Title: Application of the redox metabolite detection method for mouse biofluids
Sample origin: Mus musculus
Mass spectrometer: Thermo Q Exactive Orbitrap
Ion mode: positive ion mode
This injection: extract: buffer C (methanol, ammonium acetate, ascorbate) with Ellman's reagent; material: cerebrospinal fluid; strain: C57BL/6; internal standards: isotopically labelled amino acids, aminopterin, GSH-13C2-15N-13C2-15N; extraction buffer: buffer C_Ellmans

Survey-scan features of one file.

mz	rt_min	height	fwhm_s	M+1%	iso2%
413.982	4.23	5.3e5	41	-	-
812.977	4.23	2.1e5	29	-	-
380.962	4.23	1.3e5	22	-	-
414.978	4.23	1.2e5	28	-	-
414.034	4.33	7.5e5	39	-	-
414.229	4.33	1.5e5	10	-	-
413.960	4.33	1.2e5	32	-	-
103.500	4.33	1.1e5	41	-	-
414.005	4.37	1.2e8	38	18	8
809.976	4.37	2.9e6	32	37	21
396.979	4.37	1.9e5	39	21	-
417.996	4.37	1.8e5	29	-	-
378.968	4.40	1.1e6	35	-	-
383.993	4.42	1.1e5	13	-	-
75.100	4.45	1.9e5	15	-	-
355.005	4.50	3.4e5	13	14	9
74.096	4.52	4.2e6	23	-	-
220.118	4.52	3.2e6	13	9	-
398.976	4.52	1.0e6	10	14	12
337.030	4.52	2.2e5	26	16	10
143.081	4.52	2.0e5	16	-	-
157.170	4.52	1.5e5	35	-	-
418.961	4.55	6.7e6	51	15	8
814.932	4.55	2.2e6	57	-	-
434.935	4.55	7.0e5	63	-	-
816.930	4.55	4.8e5	59	29	12
74.096	4.62	4.2e6	15	-	-
815.935	4.62	7.4e5	57	-	-
297.180	4.62	2.4e5	22	20	-
474.009	4.62	1.9e5	59	-	-
435.938	4.62	1.1e5	59	-	-
450.933	4.67	3.3e5	46	19	-
114.066	4.77	1.3e6	16	-	-
129.105	4.84	2.4e6	9	-	-
517.429	4.86	2.2e5	198	-	-
902.815	4.86	1.1e5	63	-	-
129.105	4.91	2.8e6	13	-	-
120.081	4.91	8.2e5	19	8	-
176.113	4.94	5.8e6	19	-	-
74.096	4.94	4.0e6	12	-	-
166.086	4.94	1.5e6	19	9	-
175.110	4.96	4.4e5	21	-	-
128.101	4.96	2.2e5	19	-	-
158.117	4.99	2.3e5	22	-	-
137.046	5.01	2.9e5	6	-	-
74.096	5.13	4.2e6	22	-	-
201.087	5.13	1.4e5	46	-	-
137.046	5.28	1.1e6	19	6	-
448.363	5.40	3.0e5	191	31	-
572.488	5.40	2.3e5	179	-	-
173.092	5.40	2.3e5	18	-	-
836.914	5.43	4.2e5	84	38	26
74.096	5.53	3.9e6	15	-	-
144.102	5.55	2.6e5	19	-	-
132.102	5.60	2.5e5	25	-	-
284.196	5.63	2.0e5	161	19	-
139.119	5.65	1.5e6	18	-	-
74.096	5.73	3.5e6	6	-	-
135.102	5.73	4.2e5	19	-	-
130.159	5.92	2.5e6	24	-	-
118.086	5.92	5.2e5	6	-	-
204.123	5.92	5.1e5	19	-	-
440.943	5.92	3.2e5	46	17	9
106.086	5.95	1.5e5	19	-	-
137.046	5.97	3.1e5	27	-	-
139.119	6.00	1.8e6	9	-	-
130.159	6.05	3.1e6	15	9	-
414.005	6.07	2.3e6	7	15	7
445.977	6.07	7.2e5	6	12	12
92.110	6.07	2.8e5	21	-	-
238.099	6.07	1.5e5	15	-	-
240.078	6.07	1.3e5	13	-	-
192.050	6.10	1.3e6	40	8	-
118.086	6.10	8.9e5	10	5	-
181.028	6.17	1.3e5	27	-	-
165.051	6.25	2.0e5	28	-	-
388.987	6.27	1.2e6	9	15	9
410.968	6.27	1.7e5	10	18	-
806.940	6.27	1.6e5	13	36	29
524.042	6.27	1.6e5	12	23	-
776.966	6.27	1.5e5	7	-	-
348.994	6.27	1.2e5	9	-	-
367.005	6.30	1.5e6	9	14	9
404.961	6.30	2.4e5	9	-	-
156.072	6.32	4.6e6	10	-	-
74.096	6.32	4.0e6	27	-	-
150.058	6.32	2.0e6	9	5	4
138.049	6.32	1.6e6	10	-	-
135.101	6.32	4.4e5	60	-	-
133.032	6.32	4.0e5	9	-	-
188.070	6.32	3.9e5	15	11	-
205.097	6.32	3.6e5	16	15	-
158.068	6.32	2.4e5	10	-	-
155.069	6.32	2.3e5	9	-	-
164.092	6.32	2.2e5	7	-	-
109.063	6.32	1.7e5	10	-	-
130.050	6.35	3.8e5	13	-	-
172.060	6.35	1.4e5	10	-	-
312.120	6.35	1.3e5	9	-	-
189.087	6.37	7.9e5	10	9	-
211.069	6.37	1.3e5	10	-	-
203.102	6.40	1.4e5	45	-	-
170.970	6.45	3.8e5	12	-	-
138.055	6.50	1.2e5	18	-	-
139.050	6.52	5.5e5	13	9	-
538.004	6.55	1.4e5	13	24	-
492.404	6.55	1.1e5	190	-	-
74.096	6.57	4.5e6	18	-	-
418.961	6.57	6.2e5	6	-	-
544.457	6.57	5.8e5	188	36	8
171.113	6.57	5.0e5	285	-	-
190.107	6.57	4.1e5	87	9	-
445.977	6.57	2.9e5	6	-	-
244.092	6.57	2.9e5	19	-	-
104.071	6.57	2.6e5	96	-	-
112.050	6.57	2.5e5	21	-	-
814.932	6.57	2.3e5	9	-	-
407.269	6.57	2.1e5	190	-	-
464.373	6.57	1.9e5	207	33	-
304.299	6.57	1.4e5	195	19	-
204.087	6.57	1.3e5	57	-	-
434.935	6.57	1.1e5	7	-	-
159.076	6.60	1.5e5	21	-	-
141.066	6.60	1.4e5	18	-	-
74.096	6.67	3.5e6	9	-	-
174.998	6.67	2.1e5	92	-	-
448.290	6.67	1.1e5	173	-	-
185.165	6.70	2.6e5	32	11	-
436.341	6.70	2.5e5	187	-	-
229.154	6.77	4.8e5	20	13	-
144.982	6.77	3.6e5	18	-	-
418.961	6.80	1.6e5	12	-	-
445.978	6.80	1.3e5	8	-	-
282.119	6.82	1.2e5	21	-	-
74.096	7.00	4.3e6	21	-	-
135.101	7.02	4.5e5	26	-	-
243.170	7.02	1.2e5	17	-	-
203.139	7.02	1.2e5	14	-	-
456.162	7.07	1.2e5	17	-	-
124.100	7.10	8.3e5	17	-	-
170.092	7.10	3.9e5	15	7	10
120.065	7.10	1.9e5	21	-	-
77.091	7.10	1.8e5	15	-	-
124.087	7.10	1.4e5	184	-	-
130.159	7.12	1.3e6	134	-	-
118.086	7.12	2.7e5	17	7	-
113.107	7.22	1.1e5	33	-	-
118.123	7.30	3.6e5	9	11	-
144.982	7.30	3.0e5	11	-	-
122.084	7.35	5.0e6	9	-	-
74.096	7.35	3.8e6	18	-	-
135.101	7.37	4.4e5	14	-	-
75.076	7.37	1.7e5	20	-	-
121.081	7.40	1.9e5	17	-	-
122.084	7.42	5.2e6	6	-	-
118.123	7.42	3.9e5	17	-	-
116.071	7.45	2.0e5	18	-	-
136.076	7.50	1.3e5	20	-	-
74.096	7.52	3.8e6	17	-	-
192.108	7.52	1.8e6	18	-	-
182.081	7.52	6.4e5	20	10	-
174.085	7.52	4.0e5	18	-	-
165.055	7.52	1.9e5	17	-	-
191.105	7.52	1.3e5	17	-	-
145.099	7.55	3.7e5	18	-	-
128.953	7.63	1.2e5	62	-	-
144.982	7.65	2.8e5	14	-	-
236.014	7.65	1.3e5	24	-	-
135.101	7.68	3.8e5	12	-	-
189.087	7.68	1.9e5	21	-	-
236.998	7.68	1.5e5	140	-	-
122.081	7.78	3.2e5	18	-	-
135.101	7.80	4.0e5	12	-	-
162.112	7.83	1.4e6	8	-	-
74.096	7.88	4.4e6	8	-	-
414.005	7.88	4.8e5	6	13	-
418.961	7.88	3.0e5	6	-	-
339.263	7.88	1.2e5	59	-	-
163.116	7.90	1.4e5	17	-	-
203.066	7.98	1.9e5	17	-	-
74.096	8.03	5.4e6	12	-	-
212.095	8.03	2.6e6	86	-	-
237.108	8.03	8.2e5	23	8	-
175.108	8.03	2.5e5	15	7	-
160.133	8.03	1.9e5	15	-	-
255.118	8.03	1.5e5	18	-	-
131.162	8.03	1.1e5	130	-	-
253.103	8.03	1.1e5	29	-	-
323.012	8.13	3.7e5	18	8	11
165.087	8.13	2.8e5	5	-	-
194.084	8.13	1.9e5	30	-	-
213.098	8.13	1.9e5	47	-	-
122.084	8.13	1.5e5	6	-	-
214.091	8.13	1.2e5	32	-	-
172.067	8.13	1.1e5	14	-	-
594.030	8.13	1.1e5	17	32	-
565.998	8.15	7.6e5	18	25	14
570.954	8.18	1.8e5	20	30	-
135.101	8.25	3.8e5	8	-	-
277.089	8.28	1.3e5	18	-	-
